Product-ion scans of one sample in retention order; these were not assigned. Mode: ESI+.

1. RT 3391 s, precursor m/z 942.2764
924.8964 ... 3855
923.6533 ... 922
907.4143 ... 9999
899.9213 ... 2514
893.4032 ... 6606
892.5110 ... 1445
883.0603 ... 830
785.7415 ... 638
745.6893 ... 681
674.4149 ... 2649
655.2128 ... 467
579.4164 ... 1221
521.0019 ... 956
520.3256 ... 1301
519.1906 ... 992
507.1516 ... 1009
506.1623 ... 1865
504.3584 ... 934
433.2020 ... 1009
432.2227 ... 2712
431.1907 ... 3630
430.2793 ... 1590
429.2007 ... 1981
359.9596 ... 905
359.0807 ... 715
358.1747 ... 1647
357.2410 ... 3667
355.0424 ... 1167
350.3649 ... 795
343.0023 ... 568
316.1476 ... 1062
297.0285 ... 1166
287.9781 ... 456
283.0005 ... 1138
268.9979 ... 503

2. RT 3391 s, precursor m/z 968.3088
950.9601 ... 2744
921.8861 ... 654
906.1011 ... 625
905.2543 ... 4279
904.2539 ... 1116
891.3230 ... 7070
890.5066 ... 4360
880.0233 ... 673
872.0938 ... 1214
653.1219 ... 1091
520.2460 ... 1404
505.2126 ... 3513
503.1908 ... 1572
471.4268 ... 1692
450.5400 ... 1267
447.1010 ... 2595
445.4088 ... 2015
431.1812 ... 8456
430.1747 ... 5937
429.1470 ... 9999
417.1524 ... 2110
373.2172 ... 1737
372.1644 ... 2123
371.1995 ... 2156
357.0569 ... 4636
356.1260 ... 2961
355.1432 ... 5302
342.1356 ... 3176
341.0864 ... 1910
282.9609 ... 934
281.9707 ... 1393
268.0925 ... 1861
266.9731 ... 735
251.8669 ... 601
237.0532 ... 1424
221.1434 ... 876

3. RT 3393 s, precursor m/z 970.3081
952.9484 ... 2746
948.4332 ... 1013
940.2144 ... 2209
911.2981 ... 1360
909.1344 ... 843
907.4612 ... 1777
893.2428 ... 5346
891.9824 ... 792
885.8865 ... 1490
808.6863 ... 3410
792.6394 ... 1138
788.0375 ... 785
786.9390 ... 711
653.0909 ... 1836
509.6851 ... 1511
505.1862 ... 1329
447.1230 ... 2110
446.0229 ... 2624
432.0927 ... 4765
431.2066 ... 9999
430.1682 ... 2135
429.1341 ... 1442
417.1924 ... 1221
373.1299 ... 1867
358.0579 ... 4523
357.1041 ... 3559
356.0958 ... 1689
355.0681 ... 1429
343.1031 ... 1601
342.3549 ... 776
340.9433 ... 1328
328.0414 ... 1566
327.3500 ... 1427
283.0503 ... 1472
281.0168 ... 995
253.8591 ... 962

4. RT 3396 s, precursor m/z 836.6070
778.6584 ... 529
777.6406 ... 1927
776.6410 ... 4963
652.5813 ... 878
651.6028 ... 9999
184.0221 ... 7450

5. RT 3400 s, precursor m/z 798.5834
755.6040 ... 3198
739.5981 ... 565
738.5895 ... 597
657.6682 ... 9999
656.7144 ... 1975
655.6890 ... 809
184.0448 ... 1769

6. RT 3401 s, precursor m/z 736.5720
186.0766 ... 1067
185.0759 ... 2345
184.0722 ... 9999

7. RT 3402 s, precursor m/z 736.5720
186.0254 ... 1099
185.0178 ... 2766
184.0189 ... 9999

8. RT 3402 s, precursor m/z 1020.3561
1003.9979 ... 4779
1002.8165 ... 6952
1002.0770 ... 7587
976.8151 ... 5646
964.9521 ... 2378
961.0458 ... 5022
946.7911 ... 2625
946.1157 ... 2239
944.0637 ... 2163
941.9476 ... 2005
939.8616 ... 2276
938.9631 ... 9536
933.3975 ... 2625
932.0186 ... 6613
930.7827 ... 1939
928.6069 ... 2435
904.7246 ... 2070
898.9458 ... 2737
891.6357 ... 2134
847.9302 ... 2435
835.0328 ... 2391
811.7888 ... 3115
807.8877 ... 5121
802.7003 ... 4569
774.7814 ... 2230
768.9076 ... 3557
753.8313 ... 2299
748.3195 ... 2424
741.7722 ... 2979
738.6243 ... 2698
710.4417 ... 9999
630.4092 ... 3343
565.4448 ... 4202
433.1197 ... 5441
432.1592 ... 4753
207.1414 ... 2840

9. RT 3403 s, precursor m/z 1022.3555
1005.0229 ... 9999
1004.3159 ... 1978
979.2864 ... 832
963.7936 ... 2894
962.8500 ... 3288
961.9781 ... 1374
960.8519 ... 842
959.6062 ... 1521
949.0444 ... 909
906.8712 ... 855
898.1566 ... 1189
881.7478 ... 1233
871.1240 ... 946
837.8499 ... 862
826.0985 ... 942
812.5698 ... 906
799.6571 ... 953
787.7003 ... 1377
786.6619 ... 1340
781.4163 ... 1331
736.4645 ... 1284
725.0306 ... 1184
715.4381 ... 1177
710.8965 ... 1341
698.7413 ... 947
696.9442 ... 1124
688.0720 ... 1479
684.9062 ... 841
666.7104 ... 2294
652.2672 ... 1947
626.8151 ... 1086
572.5928 ... 854
568.5049 ... 1036
546.4908 ... 1767
368.3607 ... 1986
277.3242 ... 1708

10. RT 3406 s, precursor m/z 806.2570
311.0960 ... 628
239.0742 ... 2707
238.0781 ... 2739
237.0776 ... 9999
184.0720 ... 3535

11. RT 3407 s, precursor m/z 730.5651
712.6165 ... 1612
589.5773 ... 9999
394.2856 ... 913
393.2731 ... 1546
392.2899 ... 2230
391.2903 ... 2243
390.3009 ... 1321
366.2864 ... 861
365.2579 ... 1153
364.2656 ... 702
340.2919 ... 488
339.2729 ... 619
338.2708 ... 468

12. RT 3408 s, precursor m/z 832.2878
830.6443 ... 1266
773.5027 ... 1077
649.5112 ... 9999
627.5307 ... 1680
489.2338 ... 409
355.0684 ... 829
341.3038 ... 936
237.0773 ... 1009
184.0721 ... 8212
146.9809 ... 5322

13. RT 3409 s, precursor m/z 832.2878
773.5757 ... 9999
772.7375 ... 1113
755.2139 ... 809
649.5841 ... 1640
647.5918 ... 767
355.0426 ... 557

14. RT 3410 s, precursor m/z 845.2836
786.5500 ... 827
704.5646 ... 1523
673.7043 ... 636
661.5670 ... 843
656.5445 ... 820
649.1360 ... 655
627.6324 ... 644
571.9302 ... 618
559.0671 ... 579
505.8106 ... 693
475.5794 ... 595
430.4915 ... 710
184.0721 ... 9999
181.7986 ... 731
172.1679 ... 637
166.9038 ... 558
146.9808 ... 1278
120.9652 ... 920
97.0806 ... 577

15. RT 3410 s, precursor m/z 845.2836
827.8489 ... 1704
826.7773 ... 2367
802.7307 ... 2095
801.8262 ... 2588
786.6500 ... 7255
785.6265 ... 9999
784.7769 ... 1125
704.6887 ... 1584
703.6764 ... 2013
662.6260 ... 589
661.6213 ... 523
660.6375 ... 1493
659.7383 ... 1666
635.3480 ... 402
183.9997 ... 1523

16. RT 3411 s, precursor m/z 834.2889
775.5896 ... 9999
774.5797 ... 1808
651.6007 ... 1993
649.5638 ... 577
183.9766 ... 536

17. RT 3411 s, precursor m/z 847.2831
829.7626 ... 1188
828.8097 ... 1417
811.6605 ... 518
804.7245 ... 472
803.7430 ... 667
801.7883 ... 828
788.7073 ... 5195
787.6322 ... 7607
729.9225 ... 603
706.7332 ... 9999
705.6425 ... 3100
664.5678 ... 680
663.6500 ... 925
662.6840 ... 831
661.7053 ... 464
184.0100 ... 4018

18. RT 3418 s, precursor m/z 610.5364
418.9922 ... 475
415.0343 ... 1003
400.9821 ... 813
355.0675 ... 9999
299.0598 ... 1540
285.0077 ... 1706
283.2614 ... 910
281.0497 ... 1164
239.0934 ... 1071
221.0829 ... 2370
149.0439 ... 1145

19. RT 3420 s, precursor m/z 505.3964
497.2424 ... 1200
488.4514 ... 1509
487.4489 ... 9999
469.4444 ... 619
462.4057 ... 459
460.3969 ... 3427
459.4812 ... 832
449.5407 ... 539
448.4487 ... 460
447.3951 ... 1437
446.3549 ... 637
445.4974 ... 1509
442.4396 ... 635
417.3311 ... 1170
385.9082 ... 437
364.4408 ... 504
333.2996 ... 453
311.2776 ... 510
283.1052 ... 1483
281.1739 ... 780
221.2100 ... 416
195.1210 ... 585
151.1299 ... 444
123.1561 ... 434

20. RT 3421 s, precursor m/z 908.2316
429.0856 ... 1141
415.0336 ... 411
371.0980 ... 550
359.0262 ... 4428
355.0675 ... 9999
341.0157 ... 2839
299.0598 ... 3105
285.0077 ... 3862
281.0494 ... 2712
266.9971 ... 510
225.0413 ... 955
223.0619 ... 1944
149.0440 ... 1155

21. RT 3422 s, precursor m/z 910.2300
808.8836 ... 551
664.1931 ... 521
657.1046 ... 597
477.9721 ... 594
431.0858 ... 690
415.0249 ... 626
409.2894 ... 526
388.1721 ... 505
361.0251 ... 1687
360.0273 ... 1913
359.0253 ... 3764
357.0651 ... 5834
356.0675 ... 4858
355.0676 ... 9999
343.0153 ... 1098
342.0193 ... 773
341.0160 ... 2839
300.0607 ... 1410
299.0600 ... 4008
288.0425 ... 496
287.1521 ... 558
287.0051 ... 1152
286.0069 ... 1483
285.0078 ... 4677
283.0466 ... 1020
283.0190 ... 1042
281.0485 ... 2477
280.0775 ... 540
266.9948 ... 825
255.0049 ... 494
225.0419 ... 1673
223.0620 ... 2145
185.1983 ... 498
151.0410 ... 623
149.0440 ... 1880
136.0335 ... 529

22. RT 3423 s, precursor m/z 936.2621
919.3700 ... 3391
918.6552 ... 2287
917.8262 ... 3767
901.5355 ... 1241
899.8965 ... 3032
884.6140 ... 829
877.8202 ... 4763
876.6792 ... 1687
875.6779 ... 1334
872.9779 ... 941
813.3135 ... 1099
808.7383 ... 871
791.6803 ... 1205
790.8059 ... 1117
789.6455 ... 1378
753.8108 ... 1767
746.7052 ... 1367
733.6296 ... 1123
722.5193 ... 1201
683.6060 ... 787
655.7654 ... 984
593.2678 ... 1409
578.3770 ... 1045
521.2441 ... 1188
519.1469 ... 1958
503.1185 ... 866
445.1558 ... 6948
429.7145 ... 1936
429.0655 ... 3869
371.1446 ... 4816
361.2350 ... 1033
355.1080 ... 9999
341.0807 ... 3254
311.3463 ... 2057
283.3344 ... 1189
281.0392 ... 2553

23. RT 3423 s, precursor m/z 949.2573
940.2484 ... 2506
932.9323 ... 1380
931.8527 ... 4494
931.0172 ... 9999
904.8358 ... 1850
902.5999 ... 2272
901.3912 ... 1592
889.7329 ... 2799
888.9413 ... 5370
882.9645 ... 2252
874.9136 ... 3088
868.1548 ... 1622
860.9030 ... 3227
842.0348 ... 1624
814.0450 ... 1731
809.7871 ... 4176
801.4729 ... 2392
792.0150 ... 2663
768.7069 ... 1409
768.0510 ... 1376
755.6005 ... 1630
725.7653 ... 3254
683.7866 ... 1415
671.2001 ... 1396
665.3815 ... 1666
651.4004 ... 2080
639.0785 ... 1604
629.7964 ... 1895
577.4805 ... 1345
565.6168 ... 2728
562.7659 ... 1728
561.5930 ... 1338
551.6956 ... 1451
497.4875 ... 1552
465.4725 ... 2022
295.1670 ... 1585

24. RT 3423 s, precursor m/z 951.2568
935.6951 ... 2516
933.9055 ... 8961
933.1278 ... 9999
907.9607 ... 5211
905.8551 ... 3865
895.6456 ... 6433
891.7008 ... 6856
887.8724 ... 1130
873.7020 ... 4345
869.8944 ... 1464
818.3389 ... 7276
809.0341 ... 3612
770.8662 ... 5531
751.8181 ... 2132
742.4233 ... 2158
726.7491 ... 1430
712.3173 ... 4820
703.7883 ... 1694
685.0071 ... 1733
668.4082 ... 1147
666.6954 ... 1705
665.6600 ... 2895
645.5083 ... 1226
622.1966 ... 1341
613.5476 ... 4496
545.5161 ... 2769
531.4501 ... 2001
487.4165 ... 3993
477.1531 ... 1223
459.5348 ... 803
413.1101 ... 1441
347.3368 ... 1494
345.2634 ... 2053
339.9925 ... 1853
338.9856 ... 1549
263.1019 ... 2709

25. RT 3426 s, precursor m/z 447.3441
431.1045 ... 1028
307.1132 ... 2929
289.0482 ... 9999
148.9396 ... 495
141.0885 ... 6933
99.1024 ... 1545
85.0977 ... 1732

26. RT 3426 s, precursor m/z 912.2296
876.3080 ... 1088
517.4779 ... 964
514.6742 ... 891
370.7415 ... 914
362.0269 ... 1904
361.0236 ... 5790
360.0246 ... 1422
359.0280 ... 2614
358.0662 ... 1555
357.0656 ... 9999
356.0668 ... 4558
355.0689 ... 6357
352.6985 ... 1001
344.0143 ... 1146
343.0157 ... 2202
342.0148 ... 2739
341.0155 ... 1701
306.1479 ... 900
302.1433 ... 1008
301.0575 ... 3584
300.0604 ... 1546
299.0598 ... 1911
287.0046 ... 2512
286.0102 ... 1601
285.0083 ... 4370
283.0474 ... 1164
281.0497 ... 2983
266.9952 ... 1440
244.9793 ... 1113
225.0428 ... 1861
223.0610 ... 1357
178.9210 ... 829
93.0151 ... 900

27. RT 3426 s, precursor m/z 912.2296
523.2262 ... 1874
521.2201 ... 3215
505.1122 ... 1728
449.1865 ... 3579
448.2863 ... 4492
447.1332 ... 9071
446.2550 ... 4133
445.2405 ... 3527
433.1743 ... 2810
432.1045 ... 2817
431.1082 ... 6054
430.1427 ... 3091
429.0995 ... 2837
375.0948 ... 2240
374.1669 ... 3073
373.1628 ... 9999
372.0485 ... 4838
371.0862 ... 5248
359.1997 ... 1671
358.0669 ... 2844
357.0422 ... 7377
356.2181 ... 3779
355.0737 ... 4614
345.0965 ... 1671
344.0575 ... 1792
343.0204 ... 3921
342.0999 ... 3535
341.0387 ... 3176
284.1081 ... 2001
283.0294 ... 4392
282.0566 ... 2590
281.0062 ... 5390
269.0672 ... 2583
267.9219 ... 1615
267.0141 ... 2425
223.0670 ... 1612

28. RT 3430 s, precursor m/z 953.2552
936.8817 ... 2529
936.0283 ... 5465
934.9467 ... 9999
917.9858 ... 3401
910.0358 ... 3478
905.9392 ... 2740
887.2422 ... 3624
881.9147 ... 2763
836.8739 ... 2492
834.7692 ... 2061
833.8839 ... 2131
828.8071 ... 2266
817.6469 ... 2109
809.7762 ... 2131
795.7922 ... 3246
791.7726 ... 5066
790.6006 ... 9978
763.8765 ... 2262
754.0116 ... 2791
711.9896 ... 3290
697.2157 ... 2250
677.3956 ... 3213
654.6240 ... 2293
651.9018 ... 2054
635.6674 ... 2157
633.7434 ... 2640
609.3420 ... 2000
519.2622 ... 3437
433.3615 ... 3802
431.4313 ... 2660
430.8260 ... 4406
371.2364 ... 2092
301.2158 ... 3046
254.0502 ... 2014
251.1605 ... 3020
244.2312 ... 2753

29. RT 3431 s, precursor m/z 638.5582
621.6371 ... 9086
620.7800 ... 898
603.6135 ... 9999
582.3314 ... 817
341.3203 ... 1127
340.3229 ... 1494
339.3179 ... 1704
338.3120 ... 1402
337.3274 ... 649
311.3369 ... 458
283.2946 ... 514

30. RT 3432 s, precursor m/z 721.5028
598.5485 ... 402
186.0765 ... 1319
185.0757 ... 2688
184.0720 ... 9999
124.9990 ... 557

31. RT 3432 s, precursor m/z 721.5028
598.5966 ... 8022
581.6536 ... 886
186.0084 ... 1283
185.0078 ... 3112
184.0086 ... 9999

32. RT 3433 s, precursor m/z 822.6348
822.6357 ... 1175
763.5665 ... 983
681.6392 ... 9999
183.9739 ... 6899

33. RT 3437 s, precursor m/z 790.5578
747.4870 ... 535
649.5115 ... 2014
627.5254 ... 419
605.5458 ... 653
506.2586 ... 653
441.2349 ... 451
385.2713 ... 1033
264.2670 ... 471
262.2514 ... 1337
186.0764 ... 794
185.0757 ... 1261
184.0720 ... 9999
167.9786 ... 556
164.0071 ... 1000
120.9654 ... 720

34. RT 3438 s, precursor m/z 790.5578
772.6978 ... 574
747.6176 ... 1798
649.6312 ... 2079
610.6506 ... 627
606.3276 ... 496
605.6279 ... 9999
406.3486 ... 2627
385.3188 ... 824
184.0307 ... 1042

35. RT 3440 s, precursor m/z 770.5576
727.5612 ... 1069
726.5881 ... 1909
711.5870 ... 1529
710.5997 ... 936
629.6067 ... 9999
628.6963 ... 1103
184.0158 ... 1404

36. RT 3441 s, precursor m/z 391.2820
373.4023 ... 898
294.3680 ... 745
293.3232 ... 655
292.3321 ... 811
279.1115 ... 9999
261.1031 ... 2002
166.9847 ... 2181
148.9467 ... 9799
113.0733 ... 3110

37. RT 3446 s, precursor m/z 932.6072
915.9351 ... 868
914.7468 ... 6014
900.8405 ... 1093
896.8134 ... 1823
894.8264 ... 1031
887.8646 ... 2060
876.6486 ... 1222
874.7260 ... 773
873.3280 ... 1717
872.6942 ... 2791
869.8589 ... 3107
851.9349 ... 1849
845.6605 ... 842
839.0479 ... 1684
833.1512 ... 1910
809.7482 ... 928
808.7852 ... 1534
796.7544 ... 2128
792.6025 ... 1111
770.5574 ... 757
762.6178 ... 1095
758.7965 ... 813
756.7031 ... 1345
743.6101 ... 1375
630.6449 ... 839
629.8583 ... 730
627.5695 ... 9999
622.4551 ... 1501
618.7515 ... 827
605.3072 ... 825
588.8577 ... 1056
566.5305 ... 754
309.2216 ... 816
287.1040 ... 1547
281.2165 ... 976
278.0534 ... 765

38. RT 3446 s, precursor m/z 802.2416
758.5125 ... 665
660.5367 ... 679
185.0759 ... 1016
184.0721 ... 9999
164.0072 ... 1040
120.9656 ... 840

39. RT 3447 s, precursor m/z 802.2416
784.7465 ... 1322
783.8580 ... 1042
759.6010 ... 7895
758.6178 ... 9999
757.7528 ... 875
743.6301 ... 443
742.6859 ... 601
703.7828 ... 537
679.6655 ... 871
678.7391 ... 2107
677.6261 ... 1733
661.7122 ... 1557
660.6304 ... 2069
418.3652 ... 1031
415.3962 ... 427
184.9919 ... 714
184.0281 ... 5400

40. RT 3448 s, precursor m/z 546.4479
529.4903 ... 7695
528.5308 ... 6332
527.5378 ... 1141
510.7411 ... 508
501.3879 ... 1124
490.4429 ... 697
487.3454 ... 801
486.5064 ... 545
483.3789 ... 1435
447.3211 ... 9999

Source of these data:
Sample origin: Mus musculus
Instrument: LTQ Orbitrap Velos Pro
Material: lung
Time: 1 days
Method: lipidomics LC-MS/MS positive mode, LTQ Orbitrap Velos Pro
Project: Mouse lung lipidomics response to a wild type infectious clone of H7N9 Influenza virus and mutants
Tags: omics, lipidomics, H7N9
MassIVE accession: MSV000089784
